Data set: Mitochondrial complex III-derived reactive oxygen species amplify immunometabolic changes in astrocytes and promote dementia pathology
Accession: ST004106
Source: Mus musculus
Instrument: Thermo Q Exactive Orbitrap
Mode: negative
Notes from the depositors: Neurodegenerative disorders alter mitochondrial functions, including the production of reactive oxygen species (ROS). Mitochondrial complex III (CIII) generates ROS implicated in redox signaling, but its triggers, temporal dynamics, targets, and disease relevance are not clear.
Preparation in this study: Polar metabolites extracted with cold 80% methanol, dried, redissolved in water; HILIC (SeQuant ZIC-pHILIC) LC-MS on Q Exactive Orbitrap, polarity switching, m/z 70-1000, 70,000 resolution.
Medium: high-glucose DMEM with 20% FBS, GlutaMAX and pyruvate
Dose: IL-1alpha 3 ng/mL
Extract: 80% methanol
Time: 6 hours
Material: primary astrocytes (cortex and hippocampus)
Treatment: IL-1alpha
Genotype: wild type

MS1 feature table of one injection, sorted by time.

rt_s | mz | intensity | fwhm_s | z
705 | 168.944 | 4.5e4 | 11 | -
705 | 189.976 | 4.3e4 | 9 | -
705 | 102.028 | 4.0e4 | 47 | -
705 | 281.124 | 3.3e4 | 18 | -
706 | 154.087 | 8.2e4 | 91 | -
706 | 169.062 | 6.5e4 | 53 | -
706 | 265.992 | 5.1e4 | 13 | -
706 | 157.025 | 3.9e4 | 18 | -
707 | 75.009 | 3.8e5 | 76 | -
707 | 248.077 | 2.0e5 | 12 | -
707 | 195.906 | 1.6e5 | 31 | -
707 | 243.062 | 1.5e5 | 15 | -
707 | 191.056 | 1.2e5 | 74 | -
707 | 213.017 | 7.7e4 | 13 | -
707 | 447.002 | 7.1e4 | 11 | -
707 | 192.988 | 7.1e4 | 10 | -
707 | 392.997 | 6.5e4 | 11 | -
707 | 236.015 | 5.8e4 | 13 | -
707 | 390.071 | 5.3e4 | 7 | -
707 | 211.971 | 5.3e4 | 7 | -
707 | 296.023 | 5.3e4 | 10 | -
707 | 251.976 | 4.0e4 | 9 | -
707 | 136.048 | 3.8e4 | 5 | -
707 | 217.003 | 3.7e4 | 30 | -
707 | 378.026 | 3.6e4 | 11 | -
707 | 82.041 | 3.5e4 | 16 | -
707 | 133.040 | 3.5e4 | 11 | -
707 | 141.067 | 3.4e4 | 17 | -
707 | 197.056 | 3.1e4 | 7 | -
707 | 128.072 | 3.0e4 | 10 | -
709 | 121.029 | 4.0e5 | 147 | -
709 | 165.019 | 3.8e5 | 18 | 1
709 | 175.047 | 2.5e5 | 16 | -
709 | 185.056 | 2.1e5 | 16 | -
709 | 210.931 | 1.5e5 | 13 | -
709 | 94.981 | 1.0e5 | 78 | -
709 | 246.062 | 9.7e4 | 16 | -
709 | 342.995 | 9.6e4 | 16 | -
709 | 360.011 | 9.5e4 | 23 | -
709 | 317.059 | 8.6e4 | 9 | -
709 | 172.830 | 5.7e4 | 11 | -
709 | 569.064 | 5.1e4 | 7 | -
709 | 371.014 | 4.9e4 | 12 | -
709 | 225.049 | 4.2e4 | 5 | -
709 | 281.999 | 3.9e4 | 6 | -
709 | 273.014 | 3.5e4 | 10 | -
709 | 127.076 | 3.4e4 | 17 | -
709 | 131.091 | 3.2e4 | 16 | -
710 | 343.991 | 3.1e5 | 13 | -
710 | 580.121 | 1.9e5 | 15 | 1
710 | 355.041 | 1.6e5 | 8 | -
710 | 170.833 | 1.3e5 | 8 | -
710 | 330.997 | 1.2e5 | 8 | -
710 | 157.050 | 1.2e5 | 19 | -
710 | 183.041 | 1.1e5 | 18 | -
710 | 547.083 | 1.0e5 | 11 | -
710 | 184.022 | 9.2e4 | 11 | -
710 | 168.836 | 8.2e4 | 8 | -
710 | 242.985 | 7.1e4 | 79 | -
710 | 461.084 | 7.0e4 | 17 | -
710 | 355.028 | 6.5e4 | 8 | -
710 | 219.999 | 6.1e4 | 8 | -
710 | 145.014 | 5.6e4 | 24 | -
710 | 292.052 | 5.4e4 | 8 | -
710 | 449.092 | 5.0e4 | 10 | -
710 | 192.911 | 4.9e4 | 36 | -
710 | 130.015 | 4.8e4 | 12 | -
710 | 444.071 | 4.6e4 | 5 | -
710 | 180.066 | 3.2e4 | 8 | -
711 | 265.018 | 2.6e5 | 12 | -
711 | 116.972 | 1.4e5 | 22 | -
711 | 156.001 | 9.2e4 | 81 | -
711 | 333.074 | 8.3e4 | 7 | -
711 | 372.963 | 8.1e4 | 10 | -
711 | 244.031 | 7.2e4 | 8 | -
711 | 127.004 | 7.2e4 | 35 | -
711 | 295.030 | 6.3e4 | 8 | -
711 | 205.072 | 5.9e4 | 40 | -
711 | 139.051 | 5.7e4 | 59 | -
711 | 216.013 | 4.3e4 | 45 | -
711 | 150.019 | 4.2e4 | 22 | -
711 | 156.005 | 4.0e4 | 58 | -
711 | 252.004 | 4.0e4 | 7 | -
711 | 155.021 | 3.3e4 | 8 | -
712 | 132.041 | 1.9e5 | 12 | -
712 | 204.051 | 1.7e5 | 13 | -
712 | 215.024 | 1.6e5 | 12 | -
712 | 436.039 | 1.1e5 | 6 | -
712 | 170.997 | 8.3e4 | 53 | -
712 | 178.972 | 7.7e4 | 22 | -
712 | 436.085 | 7.6e4 | 8 | -
712 | 118.969 | 5.7e4 | 18 | -
712 | 165.067 | 4.7e4 | 16 | -
712 | 89.036 | 4.7e4 | 8 | -
712 | 285.026 | 4.6e4 | 17 | -
712 | 121.041 | 3.6e4 | 22 | -
714 | 242.052 | 2.7e5 | 19 | -
714 | 382.100 | 2.1e5 | 12 | 1
714 | 179.064 | 1.9e5 | 15 | -
714 | 325.042 | 8.7e4 | 7 | -
